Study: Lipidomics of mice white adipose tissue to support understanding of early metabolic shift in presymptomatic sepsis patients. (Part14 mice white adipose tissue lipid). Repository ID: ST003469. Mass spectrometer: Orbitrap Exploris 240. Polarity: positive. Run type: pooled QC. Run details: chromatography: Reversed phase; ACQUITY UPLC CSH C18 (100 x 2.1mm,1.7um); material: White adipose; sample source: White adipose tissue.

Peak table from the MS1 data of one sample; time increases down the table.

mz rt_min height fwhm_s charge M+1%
630.174 1.86 2.3e6 5 1 57
658.205 1.86 1.2e6 5 1 56
686.237 1.86 8.1e5 5 1 60
595.137 1.86 6.8e5 5 - -
598.202 1.86 5.7e5 4 1 53
428.373 1.88 5.2e6 4 1 26
540.124 1.89 5.1e6 4 1 48
505.087 1.89 4.4e6 5 1 46
568.155 1.89 3.3e6 4 1 50
582.171 1.89 1.1e6 4 1 48
561.053 1.89 7.9e5 5 1 56
427.303 1.92 9.0e5 4 1 21
387.311 1.92 8.2e5 3 1 22
326.305 1.96 9.4e5 3 - -
545.079 1.96 8.2e5 7 - -
536.165 2.00 2.8e6 6 - -
503.108 2.01 6.5e6 5 1 46
341.054 2.01 3.3e6 4 - -
229.001 2.01 3.3e6 5 - -
581.189 2.01 3.1e6 5 - -
599.222 2.01 2.8e6 7 - -
415.127 2.01 2.6e6 4 - -
227.040 2.01 2.3e6 6 - -
227.022 2.02 6.9e6 5 - -
568.191 2.02 5.0e6 6 1 60
267.000 2.02 4.2e6 4 - -
429.089 2.02 4.0e6 5 - -
317.090 2.02 3.4e6 6 - -
226.042 2.02 3.3e6 5 - -
268.978 2.03 5.7e6 4 - -
482.324 2.03 2.8e6 3 - -
227.451 2.03 2.8e6 5 - -
250.038 2.03 2.7e6 5 - -
207.033 2.03 2.5e6 6 - -
518.368 2.04 4.4e6 3 - -
316.093 2.04 4.2e6 5 - -
577.104 2.05 6.6e6 8 1 36
574.432 2.05 1.1e6 4 - -
587.205 2.07 1.4e6 3 - -
579.105 2.08 1.8e6 18 - -
